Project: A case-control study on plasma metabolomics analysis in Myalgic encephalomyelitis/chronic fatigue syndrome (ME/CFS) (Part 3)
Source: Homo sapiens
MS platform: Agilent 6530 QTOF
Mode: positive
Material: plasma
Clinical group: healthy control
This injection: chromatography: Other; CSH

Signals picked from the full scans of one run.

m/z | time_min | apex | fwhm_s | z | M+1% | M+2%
1579.189 | 5.65 | 3.1e3 | 3 | - | - | -
1543.183 | 5.65 | 3.0e3 | 6 | - | - | -
200.073 | 5.65 | 2.9e3 | 3 | - | - | -
165.111 | 5.65 | 2.7e3 | 5 | - | - | -
493.406 | 5.65 | 2.7e3 | 5 | - | - | -
150.029 | 5.65 | 2.7e3 | 5 | - | - | -
1226.885 | 5.65 | 2.6e3 | 4 | - | - | -
1660.159 | 5.65 | 1.1e4 | 6 | 1 | 100 | 54
821.082 | 5.65 | 5.1e3 | 6 | - | - | -
136.065 | 5.65 | 3.8e3 | 8 | - | - | -
1625.210 | 5.66 | 5.6e3 | 2 | - | - | -
206.092 | 5.66 | 4.1e3 | 9 | - | - | -
1537.141 | 5.66 | 3.6e3 | 10 | 1 | 50 | -
1213.869 | 5.67 | 4.6e3 | 10 | 2 | 86 | -
893.554 | 5.67 | 3.3e3 | 12 | - | - | -
1607.676 | 5.67 | 3.3e3 | 6 | 1 | 59 | -
138.121 | 5.67 | 3.2e3 | 6 | - | - | -
352.251 | 5.67 | 2.8e3 | 8 | - | - | -
1582.193 | 5.68 | 9.9e3 | 13 | - | - | -
1557.196 | 5.68 | 5.2e3 | 4 | - | - | -
1611.157 | 5.68 | 4.7e3 | 12 | 1 | 56 | -
1679.138 | 5.68 | 2.4e3 | 4 | 1 | 72 | -
1545.173 | 5.69 | 3.6e3 | 8 | - | - | -
925.502 | 5.69 | 3.0e3 | 8 | - | - | -
1230.350 | 5.69 | 3.9e3 | 5 | 2 | 175 | -
876.571 | 5.69 | 3.1e3 | 4 | 1 | 61 | -
1594.671 | 5.70 | 1.0e4 | 4 | 1 | 92 | -
1652.128 | 5.70 | 6.2e3 | 6 | 1 | 130 | 106
903.695 | 5.70 | 4.9e3 | 7 | 1 | 58 | -
1623.651 | 5.70 | 4.1e3 | 5 | 1 | 95 | -
283.261 | 5.70 | 3.4e3 | 18 | - | - | -
1534.178 | 5.70 | 3.2e3 | 6 | 1 | 107 | -
779.907 | 5.70 | 2.7e3 | 4 | - | - | -
1652.631 | 5.70 | 2.6e3 | 3 | 2 | 307 | -
1259.331 | 5.70 | 2.4e3 | 5 | 2 | 166 | -
1583.196 | 5.71 | 1.1e4 | 6 | 1 | 122 | 73
1583.675 | 5.71 | 9.5e3 | 5 | 2 | 139 | -
798.088 | 5.71 | 7.6e3 | 5 | - | - | -
1289.818 | 5.71 | 2.5e3 | 4 | 1 | 107 | -
1626.162 | 5.71 | 2.5e3 | 3 | - | - | -
728.566 | 5.71 | 2.4e3 | 2 | - | - | -
1656.129 | 5.71 | 2.4e3 | 4 | - | - | -
824.581 | 5.72 | 9.1e3 | 2 | - | - | -
805.573 | 5.72 | 3.6e3 | 5 | - | - | -
815.622 | 5.72 | 3.5e3 | 8 | - | - | -
872.652 | 5.72 | 3.5e3 | 6 | - | - | -
1309.475 | 5.72 | 2.7e3 | 5 | - | - | -
1557.166 | 5.73 | 6.4e3 | 3 | 1 | 61 | -
520.886 | 5.73 | 5.2e3 | 17 | 1 | 34 | -
738.547 | 5.73 | 5.1e3 | 5 | 1 | 47 | 50
775.250 | 5.73 | 4.5e3 | 4 | 1 | 79 | -
1526.122 | 5.73 | 2.8e3 | 3 | - | - | -
1578.157 | 5.74 | 6.1e3 | 3 | - | - | -
774.254 | 5.74 | 4.4e3 | 4 | - | - | -
206.091 | 5.74 | 4.3e3 | 6 | - | - | -
1531.192 | 5.74 | 3.4e3 | 3 | - | - | -
1261.835 | 5.74 | 2.4e3 | 5 | - | - | -
926.498 | 5.74 | 3.5e3 | 8 | 1 | 63 | -
848.613 | 5.74 | 2.7e3 | 3 | - | - | -
272.262 | 5.75 | 3.6e3 | 5 | - | - | -
1180.897 | 5.75 | 2.9e3 | 5 | - | - | -
1504.158 | 5.76 | 8.2e3 | 3 | 1 | 84 | 45
1100.863 | 5.76 | 4.3e3 | 6 | 1 | 75 | -
924.499 | 5.76 | 4.2e3 | 10 | - | - | -
464.375 | 5.76 | 3.0e3 | 11 | - | - | -
381.284 | 5.76 | 2.8e3 | 5 | - | - | -
936.748 | 5.76 | 2.5e3 | 4 | - | - | -
1530.165 | 5.76 | 2.4e3 | 11 | - | - | -
479.391 | 5.77 | 1.2e4 | 12 | 1 | 26 | -
759.594 | 5.77 | 5.6e3 | 5 | - | - | -
1560.180 | 5.77 | 5.2e3 | 6 | 1 | 88 | 62
178.121 | 5.77 | 4.3e3 | 22 | - | - | -
1536.115 | 5.77 | 3.1e3 | 4 | - | - | -
533.905 | 5.77 | 2.9e3 | 24 | 1 | 52 | -
214.094 | 5.77 | 2.8e3 | 4 | - | - | -
792.553 | 5.77 | 2.5e3 | 4 | - | - | -
1289.398 | 5.77 | 2.5e3 | 4 | - | - | -
658.541 | 5.78 | 6.4e3 | 6 | - | - | -
608.528 | 5.78 | 4.3e3 | 5 | - | - | -
742.620 | 5.79 | 3.2e3 | 4 | - | - | -
548.925 | 5.79 | 3.1e3 | 35 | - | - | -
818.618 | 5.79 | 3.0e3 | 4 | - | - | -
1288.412 | 5.79 | 2.8e3 | 7 | - | - | -
748.043 | 5.79 | 2.6e3 | 3 | - | - | -
821.623 | 5.79 | 1.2e4 | 9 | - | - | -
228.208 | 5.79 | 6.4e3 | 3 | - | - | -
911.466 | 5.79 | 5.8e3 | 5 | 1 | 55 | 83
300.151 | 5.79 | 5.5e3 | 4 | - | - | -
236.167 | 5.79 | 5.5e3 | 11 | - | - | -
153.138 | 5.79 | 3.9e3 | 5 | - | - | -
258.099 | 5.79 | 3.6e3 | 17 | - | - | -
685.550 | 5.79 | 3.3e3 | 3 | 1 | 65 | -
924.014 | 5.79 | 3.3e3 | 24 | - | - | -
492.403 | 5.80 | 1.2e4 | 10 | - | - | -
242.122 | 5.80 | 4.2e3 | 12 | - | - | -
692.617 | 5.80 | 3.8e3 | 5 | 1 | 62 | -
283.262 | 5.80 | 3.3e3 | 8 | - | - | -
635.533 | 5.80 | 3.0e3 | 6 | - | - | -
728.607 | 5.80 | 2.5e3 | 3 | - | - | -
559.451 | 5.81 | 9.4e3 | 4 | 1 | 51 | -
200.076 | 5.81 | 4.5e3 | 12 | - | - | -
368.424 | 5.81 | 2.5e3 | 14 | - | - | -
219.206 | 5.81 | 2.4e3 | 10 | - | - | -
228.210 | 5.82 | 6.7e3 | 4 | - | - | -
195.122 | 5.82 | 6.4e3 | 25 | - | - | -
799.631 | 5.82 | 3.5e3 | 3 | - | - | -
239.150 | 5.82 | 2.9e3 | 9 | - | - | -
350.256 | 5.83 | 4.0e3 | 15 | - | - | -
574.482 | 5.84 | 5.2e3 | 4 | - | - | -
588.502 | 5.84 | 5.1e3 | 5 | - | - | -
165.113 | 5.84 | 3.7e3 | 11 | - | - | -
862.631 | 5.84 | 3.7e3 | 7 | 1 | 73 | -
1136.868 | 5.84 | 2.8e3 | 5 | 1 | 81 | 61
537.394 | 5.84 | 9.9e3 | 5 | 1 | 44 | -
538.536 | 5.84 | 8.5e3 | 4 | - | - | -
534.439 | 5.84 | 5.7e3 | 4 | 1 | 26 | -
275.276 | 5.84 | 4.9e3 | 139 | - | - | -
937.479 | 5.84 | 3.9e3 | 7 | - | - | -
847.641 | 5.84 | 2.4e3 | 10 | - | - | -
876.581 | 5.84 | 2.4e3 | 13 | - | - | -
188.056 | 5.85 | 7.6e3 | 14 | - | - | -
272.266 | 5.85 | 4.0e3 | 4 | - | - | -
535.911 | 5.85 | 4.0e3 | 13 | 1 | 43 | -
390.285 | 5.85 | 2.9e3 | 20 | - | - | -
453.230 | 5.86 | 4.2e3 | 13 | - | - | -
1622.196 | 5.86 | 3.4e3 | 7 | 1 | 97 | -
950.512 | 5.86 | 3.1e3 | 6 | - | - | -
1580.180 | 5.86 | 2.8e3 | 4 | 1 | 94 | -
540.533 | 5.86 | 2.5e3 | 6 | - | - | -
1598.206 | 5.87 | 8.9e3 | 4 | 1 | 84 | 56
816.616 | 5.87 | 8.0e3 | 6 | - | - | -
1648.218 | 5.87 | 7.3e3 | 4 | 1 | 111 | 70
758.571 | 5.87 | 7.3e3 | 5 | - | - | -
858.597 | 5.87 | 4.6e3 | 6 | 1 | 55 | -
228.106 | 5.87 | 4.5e3 | 4 | - | - | -
352.247 | 5.87 | 3.6e3 | 8 | - | - | -
381.283 | 5.87 | 3.2e3 | 9 | - | - | -
938.488 | 5.87 | 2.8e3 | 6 | - | - | -
777.569 | 5.88 | 8.5e3 | 5 | - | - | -
892.556 | 5.88 | 7.9e3 | 7 | 1 | 68 | 51
1556.182 | 5.88 | 6.8e3 | 4 | 1 | 83 | -
1606.209 | 5.88 | 6.6e3 | 4 | 1 | 106 | 92
1586.202 | 5.88 | 5.3e3 | 4 | 1 | 93 | 69
197.176 | 5.88 | 4.9e3 | 12 | - | - | -
918.572 | 5.88 | 3.5e3 | 5 | 1 | 56 | -
783.575 | 5.88 | 3.4e3 | 5 | - | - | -
773.625 | 5.88 | 3.2e3 | 7 | - | - | -
151.098 | 5.88 | 3.2e3 | 6 | - | - | -
606.972 | 5.88 | 3.1e3 | 51 | 1 | 56 | -
1314.427 | 5.88 | 3.1e3 | 7 | - | - | -
242.225 | 5.88 | 2.7e3 | 5 | - | - | -
548.931 | 5.88 | 2.6e3 | 4 | - | - | -
785.589 | 5.88 | 2.6e3 | 5 | - | - | -
802.628 | 5.88 | 2.4e3 | 3 | - | - | -
1532.185 | 5.89 | 4.9e3 | 4 | 1 | 93 | 47
939.482 | 5.89 | 3.1e3 | 7 | 1 | 70 | -
870.667 | 5.89 | 1.2e4 | 6 | 1 | 79 | 38
704.617 | 5.89 | 4.9e3 | 3 | 1 | 58 | -
634.539 | 5.90 | 1.1e4 | 6 | - | - | -
824.622 | 5.90 | 8.5e3 | 7 | 1 | 62 | -
839.631 | 5.90 | 6.9e3 | 7 | 1 | 32 | -
661.549 | 5.90 | 4.3e3 | 5 | - | - | -
759.570 | 5.90 | 4.2e3 | 4 | - | - | -
559.948 | 5.90 | 3.3e3 | 4 | - | - | -
153.132 | 5.90 | 3.1e3 | 9 | - | - | -
269.251 | 5.90 | 2.5e3 | 8 | - | - | -
1316.427 | 5.90 | 2.5e3 | 6 | 1 | 95 | -
768.576 | 5.91 | 8.7e3 | 2 | - | - | -
849.507 | 5.91 | 8.1e3 | 5 | 1 | 51 | -
793.601 | 5.91 | 5.7e3 | 5 | - | - | -
639.496 | 5.91 | 4.7e3 | 4 | - | - | -
733.506 | 5.91 | 3.6e3 | 5 | - | - | -
153.136 | 5.91 | 3.4e3 | 10 | - | - | -
819.588 | 5.91 | 2.8e3 | 6 | - | - | -
817.599 | 5.91 | 2.7e3 | 2 | - | - | -
701.412 | 5.91 | 2.5e3 | 4 | 1 | 54 | -
731.491 | 5.92 | 1.0e4 | 6 | - | - | -
635.541 | 5.92 | 7.7e3 | 4 | - | - | -
724.529 | 5.92 | 4.5e3 | 5 | - | - | -
694.494 | 5.92 | 2.7e3 | 3 | - | - | -
963.582 | 5.92 | 2.6e3 | 4 | - | - | -
898.617 | 5.92 | 2.5e3 | 5 | - | - | -
748.035 | 5.93 | 2.7e3 | 8 | - | - | -
848.504 | 5.94 | 1.1e4 | 6 | - | - | -
791.549 | 5.94 | 6.4e3 | 6 | - | - | -
1347.881 | 5.94 | 4.5e3 | 3 | - | - | -
165.111 | 5.94 | 2.6e3 | 7 | - | - | -
1349.882 | 5.94 | 2.4e3 | 4 | - | - | -
792.594 | 5.94 | 9.7e3 | 6 | - | - | -
732.499 | 5.94 | 5.5e3 | 5 | - | - | -
784.538 | 5.94 | 4.4e3 | 2 | - | - | -
1092.845 | 5.94 | 3.5e3 | 4 | 1 | 68 | -
302.149 | 5.94 | 2.5e3 | 4 | - | - | -
826.605 | 5.94 | 2.4e3 | 8 | - | - | -
1236.959 | 5.95 | 8.1e3 | 3 | 1 | 98 | 38
818.576 | 5.95 | 5.1e3 | 5 | - | - | -
566.943 | 5.95 | 3.0e3 | 24 | - | - | -
695.145 | 5.96 | 4.4e3 | 90 | 1 | 31 | -
799.631 | 5.97 | 3.7e3 | 2 | - | - | -
151.095 | 5.97 | 2.7e3 | 2 | - | - | -
